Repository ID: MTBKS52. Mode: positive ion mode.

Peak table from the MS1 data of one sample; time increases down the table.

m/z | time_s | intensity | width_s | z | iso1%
515.329 | 617 | 3.3e1 | 4 | - | -
704.850 | 617 | 1.4e1 | 4 | - | -
114.967 | 617 | 9.0e0 | 5 | - | -
100.960 | 618 | 5.1e0 | 4 | - | -
368.151 | 618 | 4.4e1 | 7 | - | -
145.959 | 618 | 6.9e0 | 5 | - | -
201.007 | 619 | 1.8e1 | 3 | - | -
112.523 | 619 | 1.0e1 | 5 | - | -
404.341 | 620 | 2.4e1 | 6 | - | -
261.223 | 620 | 3.0e1 | 6 | - | -
128.952 | 621 | 2.8e1 | 4 | - | -
115.967 | 621 | 2.0e1 | 9 | - | -
453.249 | 621 | 6.1e0 | 3 | - | -
145.936 | 621 | 5.1e0 | 3 | - | -
381.267 | 622 | 2.3e1 | 4 | - | -
155.002 | 622 | 2.7e1 | 12 | - | -
184.989 | 623 | 2.2e1 | 11 | - | -
109.521 | 623 | 7.1e0 | 5 | - | -
102.133 | 623 | 5.1e0 | 13 | - | -
346.293 | 623 | 1.0e1 | 4 | - | -
115.969 | 624 | 2.4e1 | 7 | - | -
159.966 | 624 | 1.0e1 | 5 | - | -
182.981 | 624 | 3.8e1 | 8 | - | -
130.013 | 624 | 1.1e1 | 4 | - | -
114.973 | 624 | 1.0e1 | 4 | - | -
125.979 | 624 | 7.1e0 | 5 | - | -
111.519 | 625 | 2.2e1 | 5 | - | -
201.012 | 625 | 1.6e1 | 7 | - | -
102.035 | 625 | 8.3e0 | 5 | - | -
186.964 | 626 | 3.6e1 | 9 | - | -
498.305 | 626 | 1.2e1 | 4 | - | -
169.989 | 626 | 9.1e0 | 3 | - | -
733.301 | 626 | 8.1e0 | 3 | - | -
412.222 | 626 | 6.6e0 | 3 | - | -
731.309 | 626 | 2.0e1 | 3 | - | -
113.015 | 626 | 1.5e1 | 6 | - | -
142.962 | 626 | 8.7e0 | 6 | - | -
101.507 | 626 | 7.1e0 | 7 | - | -
615.291 | 627 | 6.1e0 | 4 | - | -
258.894 | 627 | 1.2e1 | 6 | - | -
102.007 | 627 | 8.8e0 | 4 | - | -
286.121 | 627 | 7.1e0 | 7 | - | -
677.365 | 628 | 1.3e1 | 3 | - | -
117.965 | 628 | 5.3e0 | 4 | - | -
111.522 | 629 | 2.2e1 | 4 | - | -
111.983 | 629 | 1.9e1 | 9 | - | -
261.231 | 630 | 1.4e1 | 3 | - | -
138.982 | 630 | 9.1e0 | 6 | - | -
112.964 | 630 | 1.5e1 | 4 | - | -
111.519 | 631 | 1.6e1 | 4 | - | -
102.094 | 631 | 1.4e1 | 8 | - | -
114.974 | 631 | 9.1e0 | 7 | - | -
112.520 | 632 | 1.5e1 | 14 | - | -
572.229 | 632 | 6.1e0 | 4 | - | -
185.984 | 632 | 1.5e1 | 5 | - | -
102.029 | 632 | 6.1e0 | 4 | - | -
261.226 | 633 | 3.8e1 | 7 | - | -
241.894 | 633 | 3.0e1 | 4 | - | -
169.983 | 633 | 1.4e1 | 5 | - | -
125.968 | 633 | 7.6e0 | 8 | - | -
367.150 | 634 | 4.5e1 | 7 | - | -
659.373 | 634 | 2.0e1 | 7 | - | -
100.011 | 634 | 1.3e1 | 3 | - | -
182.989 | 634 | 3.1e1 | 12 | - | -
171.993 | 634 | 7.1e0 | 5 | - | -
130.011 | 634 | 6.1e0 | 3 | - | -
140.997 | 635 | 1.5e1 | 3 | - | -
293.214 | 635 | 9.1e0 | 6 | - | -
358.670 | 635 | 5.4e0 | 5 | - | -
520.282 | 636 | 2.9e1 | 5 | - | -
110.522 | 636 | 8.1e0 | 3 | - | -
113.016 | 636 | 1.4e1 | 4 | - | -
112.083 | 637 | 6.7e0 | 3 | - | -
241.888 | 638 | 2.5e1 | 8 | - | -
354.279 | 638 | 2.8e1 | 5 | - | -
111.983 | 638 | 1.9e1 | 3 | - | -
114.017 | 638 | 5.1e0 | 4 | - | -
143.965 | 639 | 2.3e1 | 12 | - | -
275.205 | 639 | 2.1e1 | 6 | - | -
114.971 | 639 | 1.0e1 | 9 | - | -
185.990 | 640 | 1.1e1 | 4 | - | -
101.074 | 640 | 8.1e0 | 5 | - | -
144.986 | 640 | 6.7e0 | 7 | - | -
156.988 | 640 | 1.3e1 | 3 | - | -
125.967 | 640 | 6.6e0 | 5 | - | -
137.983 | 640 | 6.1e0 | 10 | - | -
101.008 | 640 | 6.1e0 | 9 | - | -
112.521 | 641 | 8.1e0 | 6 | - | -
497.315 | 641 | 8.1e0 | 5 | - | -
112.960 | 642 | 1.7e1 | 3 | - | -
492.260 | 642 | 1.6e1 | 4 | - | -
286.629 | 642 | 7.1e0 | 5 | - | -
110.518 | 642 | 6.1e0 | 5 | - | -
186.965 | 644 | 3.2e1 | 7 | - | -
155.001 | 644 | 2.9e1 | 12 | - | -
595.285 | 644 | 8.1e0 | 7 | - | -
101.506 | 646 | 7.1e0 | 4 | - | -
128.956 | 647 | 2.6e1 | 4 | - | -
117.959 | 647 | 1.7e1 | 7 | - | -
113.017 | 647 | 1.4e1 | 11 | - | -
153.990 | 647 | 5.6e0 | 5 | - | -
100.013 | 648 | 1.3e1 | 9 | - | -
149.953 | 648 | 9.1e0 | 3 | - | -
130.969 | 649 | 2.9e1 | 6 | - | -
184.988 | 649 | 2.4e1 | 9 | - | -
169.980 | 649 | 1.3e1 | 5 | - | -
102.091 | 649 | 1.2e1 | 4 | - | -
520.273 | 650 | 1.5e1 | 5 | - | -
101.017 | 650 | 5.4e0 | 4 | - | -
141.001 | 650 | 1.7e1 | 4 | - | -
182.986 | 651 | 3.6e1 | 4 | - | -
186.962 | 651 | 3.8e1 | 8 | - | -
223.991 | 651 | 7.1e0 | 3 | - | -
171.990 | 652 | 5.1e0 | 4 | - | -
201.015 | 653 | 1.9e1 | 7 | - | -
101.074 | 653 | 1.1e1 | 5 | - | -
110.020 | 654 | 4.2e1 | 119 | - | -
112.518 | 654 | 1.6e1 | 5 | - | -
154.995 | 655 | 3.5e1 | 5 | - | -
142.998 | 655 | 7.1e0 | 3 | - | -
163.991 | 655 | 5.1e0 | 2 | - | -
128.952 | 655 | 2.6e1 | 4 | - | -
130.973 | 656 | 2.4e1 | 7 | - | -
348.147 | 656 | 1.4e1 | 5 | - | -
595.288 | 657 | 8.0e0 | 5 | - | -
114.973 | 657 | 7.5e0 | 3 | - | -
115.967 | 657 | 2.4e1 | 12 | - | -
112.964 | 658 | 1.2e1 | 11 | - | -
577.279 | 658 | 1.1e1 | 4 | - | -
101.012 | 658 | 8.1e0 | 9 | - | -
284.906 | 658 | 5.1e0 | 4 | - | -
201.974 | 659 | 5.2e0 | 5 | - | -
165.990 | 659 | 9.1e0 | 4 | - | -
102.014 | 659 | 7.1e0 | 4 | - | -
130.010 | 659 | 7.1e0 | 6 | - | -
182.983 | 660 | 2.9e1 | 5 | - | -
346.252 | 660 | 8.1e0 | 4 | - | -
143.962 | 660 | 2.9e1 | 5 | - | -
117.963 | 660 | 1.6e1 | 9 | - | -
128.954 | 661 | 3.1e1 | 7 | - | -
102.131 | 661 | 5.1e0 | 3 | - | -
577.286 | 661 | 1.4e1 | 2 | - | -
165.983 | 661 | 6.3e0 | 6 | - | -
139.993 | 662 | 3.4e1 | 13 | - | -
102.027 | 662 | 1.0e1 | 5 | - | -
169.980 | 662 | 1.0e1 | 6 | - | -
733.318 | 662 | 5.1e0 | 6 | - | -
141.000 | 663 | 1.4e1 | 5 | - | -
140.959 | 663 | 1.0e1 | 2 | - | -
101.068 | 663 | 1.4e1 | 4 | - | -
114.966 | 663 | 6.1e0 | 6 | - | -
143.965 | 664 | 3.0e1 | 6 | - | -
661.386 | 664 | 7.1e0 | 7 | - | -
163.999 | 664 | 6.1e0 | 3 | - | -
115.967 | 664 | 3.1e1 | 6 | - | -
158.006 | 664 | 1.7e1 | 13 | - | -
101.509 | 664 | 9.1e0 | 4 | - | -
130.009 | 664 | 7.3e0 | 4 | - | -
101.007 | 664 | 5.1e0 | 4 | - | -
102.089 | 665 | 1.0e1 | 9 | - | -
140.956 | 665 | 9.3e0 | 4 | - | -
139.988 | 665 | 3.0e1 | 11 | - | -
144.983 | 665 | 1.1e1 | 4 | - | -
153.984 | 665 | 1.0e1 | 6 | - | -
333.141 | 665 | 6.1e0 | 4 | - | -
241.887 | 666 | 2.5e1 | 5 | - | -
102.093 | 666 | 1.3e1 | 12 | - | -
159.970 | 666 | 1.1e1 | 13 | - | -
138.977 | 666 | 6.1e0 | 5 | - | -
112.958 | 667 | 1.4e1 | 3 | - | -
113.017 | 667 | 1.2e1 | 4 | - | -
185.990 | 667 | 1.1e1 | 5 | - | -
560.184 | 668 | 1.0e1 | 4 | - | -
156.006 | 668 | 5.7e0 | 4 | - | -
100.510 | 669 | 3.5e1 | 25 | - | -
307.196 | 669 | 1.1e1 | 4 | - | -
101.506 | 669 | 8.1e0 | 4 | - | -
112.520 | 669 | 1.7e1 | 15 | - | -
469.127 | 669 | 1.0e1 | 3 | - | -
563.174 | 669 | 9.1e0 | 4 | - | -
139.992 | 670 | 3.6e1 | 11 | - | -
982.557 | 670 | 9.1e0 | 4 | - | -
337.276 | 671 | 2.2e1 | 5 | - | -
558.165 | 671 | 2.1e1 | 4 | - | -
533.210 | 671 | 5.1e0 | 4 | - | -
563.189 | 671 | 7.1e0 | 5 | - | -
452.250 | 672 | 2.2e1 | 2 | - | -
158.009 | 672 | 1.6e1 | 8 | - | -
130.970 | 672 | 2.4e1 | 8 | - | -
143.966 | 673 | 2.8e1 | 5 | - | -
619.254 | 673 | 1.5e1 | 8 | - | -
111.522 | 674 | 2.9e1 | 56 | - | -
100.015 | 675 | 1.3e1 | 5 | - | -
156.982 | 675 | 1.2e1 | 6 | - | -
171.995 | 675 | 6.5e0 | 5 | - | -
101.013 | 675 | 6.1e0 | 7 | - | -
184.991 | 676 | 3.0e1 | 9 | - | -
114.979 | 676 | 6.7e0 | 4 | - | -
110.518 | 676 | 5.1e0 | 4 | - | -
453.243 | 677 | 1.0e1 | 5 | - | -
130.012 | 677 | 9.1e0 | 5 | - | -
114.078 | 677 | 8.1e0 | 5 | - | -
497.316 | 677 | 3.4e1 | 3 | - | -
182.984 | 677 | 2.6e1 | 6 | - | -
261.225 | 678 | 2.1e1 | 5 | - | -
601.277 | 678 | 1.1e1 | 6 | - | -
633.204 | 679 | 4.6e1 | 6 | - | -
632.195 | 679 | 2.8e1 | 6 | - | -
636.209 | 679 | 1.5e1 | 5 | - | -
562.278 | 679 | 1.0e1 | 4 | - | -
149.948 | 679 | 7.1e0 | 4 | - | -
632.205 | 679 | 3.5e1 | 7 | - | -
561.283 | 679 | 2.8e1 | 3 | - | -
637.216 | 679 | 1.9e1 | 8 | - | -
286.127 | 679 | 8.1e0 | 4 | - | -
128.959 | 680 | 2.6e1 | 5 | - | -
580.292 | 680 | 4.2e1 | 8 | - | -
532.352 | 680 | 1.7e1 | 5 | 1 | 31
243.894 | 680 | 1.4e1 | 8 | - | -
140.997 | 681 | 1.9e1 | 4 | - | -
497.319 | 681 | 2.3e1 | 3 | - | -
128.953 | 682 | 2.2e1 | 5 | - | -
138.976 | 682 | 8.1e0 | 4 | - | -
101.510 | 682 | 6.8e0 | 7 | - | -
523.291 | 683 | 3.9e1 | 8 | - | -
337.287 | 683 | 2.3e1 | 4 | - | -
128.957 | 683 | 2.6e1 | 9 | - | -
130.970 | 683 | 2.5e1 | 4 | - | -
353.279 | 684 | 4.6e1 | 6 | - | -
184.990 | 684 | 2.7e1 | 12 | - | -
242.896 | 684 | 6.1e0 | 7 | - | -
165.992 | 684 | 1.2e1 | 8 | - | -
117.964 | 684 | 1.1e1 | 4 | - | -
102.130 | 684 | 5.1e0 | 5 | - | -
101.073 | 685 | 1.2e1 | 9 | - | -
139.990 | 685 | 4.3e1 | 11 | - | -
154.997 | 685 | 2.7e1 | 5 | - | -
100.016 | 686 | 1.2e1 | 17 | - | -
159.975 | 686 | 9.7e0 | 7 | - | -
601.274 | 686 | 6.1e0 | 4 | - | -
112.966 | 686 | 1.2e1 | 3 | - | -
143.959 | 687 | 2.6e1 | 3 | - | -
580.292 | 687 | 1.8e1 | 5 | - | -
110.525 | 687 | 7.1e0 | 4 | - | -
101.506 | 687 | 5.8e0 | 8 | - | -
115.967 | 688 | 2.1e1 | 3 | - | -
144.987 | 688 | 1.1e1 | 5 | - | -
527.256 | 688 | 1.0e1 | 7 | - | -
112.521 | 689 | 1.7e1 | 10 | - | -
100.011 | 689 | 1.3e1 | 6 | - | -
523.302 | 689 | 2.1e1 | 4 | - | -
113.020 | 689 | 2.1e1 | 11 | - | -
452.244 | 689 | 1.3e1 | 10 | - | -
413.216 | 689 | 1.1e1 | 3 | - | -
112.958 | 690 | 8.1e0 | 3 | - | -
489.274 | 690 | 2.3e1 | 5 | - | -
101.073 | 690 | 1.6e1 | 9 | - | -
130.009 | 690 | 6.1e0 | 5 | - | -
507.271 | 691 | 4.2e1 | 10 | - | -
111.518 | 691 | 2.4e1 | 5 | - | -
337.272 | 691 | 1.6e1 | 5 | - | -
143.964 | 691 | 3.1e1 | 24 | - | -
497.314 | 691 | 1.4e1 | 8 | - | -
287.640 | 691 | 1.0e1 | 7 | - | -
201.015 | 692 | 1.8e1 | 7 | - | -
261.226 | 692 | 1.7e1 | 4 | - | -
141.002 | 692 | 1.6e1 | 3 | - | -
532.358 | 692 | 2.8e1 | 5 | - | -
115.965 | 693 | 2.4e1 | 5 | - | -
130.967 | 693 | 2.0e1 | 6 | - | -
505.265 | 693 | 1.5e1 | 5 | - | -
125.965 | 693 | 8.1e0 | 12 | - | -
258.890 | 693 | 7.8e0 | 5 | - | -
158.964 | 693 | 4.5e1 | 7 | - | -
568.239 | 693 | 1.9e1 | 7 | - | -
560.192 | 694 | 1.6e1 | 5 | - | -
508.262 | 694 | 1.1e1 | 4 | - | -
537.312 | 694 | 3.1e1 | 4 | - | -
471.257 | 694 | 1.0e1 | 5 | - | -
243.882 | 694 | 8.4e0 | 5 | - | -
527.237 | 694 | 8.1e0 | 5 | - | -
137.981 | 694 | 6.1e0 | 5 | - | -
261.223 | 695 | 2.3e1 | 5 | - | -
128.951 | 695 | 2.0e1 | 3 | - | -
561.173 | 695 | 9.1e0 | 4 | - | -
186.970 | 696 | 3.0e1 | 6 | - | -
635.198 | 697 | 1.2e1 | 4 | - | -
102.094 | 697 | 1.1e1 | 5 | - | -
169.985 | 697 | 1.0e1 | 6 | - | -
156.981 | 697 | 8.1e0 | 4 | - | -
154.999 | 698 | 2.3e1 | 6 | - | -
115.972 | 698 | 2.4e1 | 3 | - | -
101.014 | 698 | 5.1e0 | 3 | - | -
137.972 | 699 | 8.1e0 | 4 | - | -
184.989 | 700 | 2.9e1 | 21 | - | -
130.973 | 700 | 1.7e1 | 5 | - | -
101.067 | 700 | 9.3e0 | 3 | - | -
241.890 | 701 | 3.1e1 | 8 | - | -
112.518 | 701 | 1.5e1 | 12 | - | -
141.001 | 701 | 1.5e1 | 6 | - | -
139.992 | 701 | 3.8e1 | 9 | - | -
128.955 | 701 | 2.1e1 | 5 | - | -
117.966 | 701 | 9.4e0 | 7 | - | -
112.963 | 702 | 1.2e1 | 7 | - | -
144.983 | 702 | 8.1e0 | 6 | - | -
115.969 | 703 | 2.6e1 | 11 | - | -
130.969 | 703 | 2.0e1 | 9 | - | -
157.001 | 703 | 8.1e0 | 5 | - | -
201.007 | 703 | 1.4e1 | 7 | - | -
100.012 | 703 | 1.4e1 | 4 | - | -
598.323 | 703 | 1.2e1 | 5 | - | -
532.363 | 703 | 7.1e0 | 3 | - | -
223.995 | 704 | 1.8e1 | 3 | - | -
110.523 | 705 | 5.4e0 | 7 | - | -
158.007 | 705 | 2.5e1 | 5 | - | -
113.019 | 706 | 1.7e1 | 4 | - | -
522.293 | 706 | 2.8e1 | 10 | - | -
138.983 | 706 | 1.3e1 | 7 | - | -
258.893 | 706 | 1.3e1 | 5 | - | -
109.026 | 706 | 6.1e0 | 3 | - | -
130.004 | 707 | 6.1e0 | 7 | - | -
165.989 | 708 | 1.2e1 | 5 | - | -
102.034 | 708 | 6.1e0 | 12 | - | -
496.340 | 709 | 2.9e1 | 6 | - | -
241.893 | 709 | 2.4e1 | 3 | - | -
128.953 | 709 | 2.1e1 | 10 | - | -
102.094 | 709 | 1.1e1 | 7 | - | -
223.994 | 709 | 1.1e1 | 4 | - | -
138.988 | 709 | 5.1e0 | 4 | - | -
178.998 | 710 | 9.1e0 | 5 | - | -
143.963 | 710 | 3.6e1 | 20 | - | -
109.519 | 711 | 5.1e0 | 3 | - | -
146.978 | 712 | 8.1e0 | 2 | - | -
156.996 | 712 | 7.9e0 | 3 | - | -
101.075 | 712 | 1.5e1 | 10 | - | -
261.217 | 712 | 1.0e1 | 4 | - | -
141.000 | 713 | 1.9e1 | 5 | - | -
101.014 | 713 | 7.1e0 | 5 | - | -
142.998 | 714 | 8.7e0 | 4 | - | -
159.977 | 715 | 9.1e0 | 4 | - | -
573.462 | 715 | 7.1e0 | 3 | - | -
113.016 | 716 | 2.3e1 | 11 | - | -
471.244 | 716 | 1.0e1 | 6 | - | -
114.015 | 716 | 6.4e0 | 6 | - | -
160.977 | 716 | 6.1e0 | 4 | - | -
528.423 | 716 | 2.6e1 | 6 | - | -
223.995 | 716 | 1.1e1 | 5 | - | -
114.965 | 716 | 9.1e0 | 6 | - | -
337.276 | 717 | 6.1e0 | 6 | - | -
529.251 | 717 | 5.1e0 | 3 | - | -
489.266 | 717 | 2.4e1 | 4 | - | -
498.404 | 717 | 1.8e1 | 7 | - | -
102.095 | 717 | 1.3e1 | 3 | - | -
101.508 | 717 | 8.1e0 | 12 | - | -
115.966 | 718 | 2.8e1 | 11 | - | -
258.898 | 718 | 1.1e1 | 6 | - | -
139.992 | 718 | 4.4e1 | 17 | - | -
528.412 | 718 | 3.7e1 | 7 | - | -
117.959 | 718 | 1.2e1 | 4 | - | -
101.010 | 718 | 9.1e0 | 9 | - | -
145.959 | 719 | 1.7e1 | 6 | - | -
140.961 | 719 | 1.1e1 | 5 | - | -
313.250 | 719 | 3.1e1 | 3 | - | -
441.367 | 719 | 2.7e1 | 5 | - | -
468.391 | 719 | 2.2e1 | 3 | - | -
145.954 | 719 | 1.3e1 | 8 | - | -
114.078 | 719 | 7.1e0 | 4 | - | -
171.154 | 719 | 6.1e0 | 4 | - | -
336.299 | 720 | 4.1e1 | 6 | - | -
423.338 | 720 | 3.0e1 | 5 | - | -
489.338 | 720 | 2.5e1 | 3 | - | -
137.971 | 720 | 1.4e1 | 10 | - | -
102.091 | 720 | 1.0e1 | 3 | - | -
445.324 | 720 | 4.4e1 | 7 | - | -
454.378 | 720 | 4.1e1 | 4 | - | -
100.958 | 720 | 7.1e0 | 3 | - | -
113.015 | 721 | 2.0e1 | 4 | - | -
138.979 | 721 | 7.1e0 | 8 | - | -
112.518 | 721 | 2.4e1 | 15 | - | -
111.976 | 721 | 9.1e0 | 4 | - | -
410.351 | 722 | 4.7e1 | 9 | 1 | 24
186.983 | 722 | 2.3e1 | 4 | - | -
423.332 | 723 | 2.9e1 | 7 | - | -
110.522 | 723 | 8.1e0 | 4 | - | -
102.128 | 723 | 7.1e0 | 6 | - | -
109.019 | 723 | 6.1e0 | 4 | - | -
424.369 | 723 | 3.7e1 | 8 | - | -
381.341 | 723 | 1.3e1 | 4 | - | -
155.008 | 723 | 1.3e1 | 4 | - | -
393.328 | 723 | 8.1e0 | 9 | - | -
188.981 | 723 | 6.1e0 | 3 | - | -
111.983 | 724 | 1.4e1 | 10 | - | -
415.303 | 724 | 1.6e1 | 3 | - | -
167.973 | 724 | 5.1e0 | 5 | - | -
445.310 | 725 | 2.7e1 | 4 | - | -
102.088 | 725 | 9.1e0 | 3 | - | -
201.007 | 725 | 1.2e1 | 4 | - | -
437.343 | 725 | 6.1e0 | 5 | - | -
396.343 | 726 | 3.6e1 | 5 | - | -
415.309 | 726 | 2.3e1 | 4 | - | -
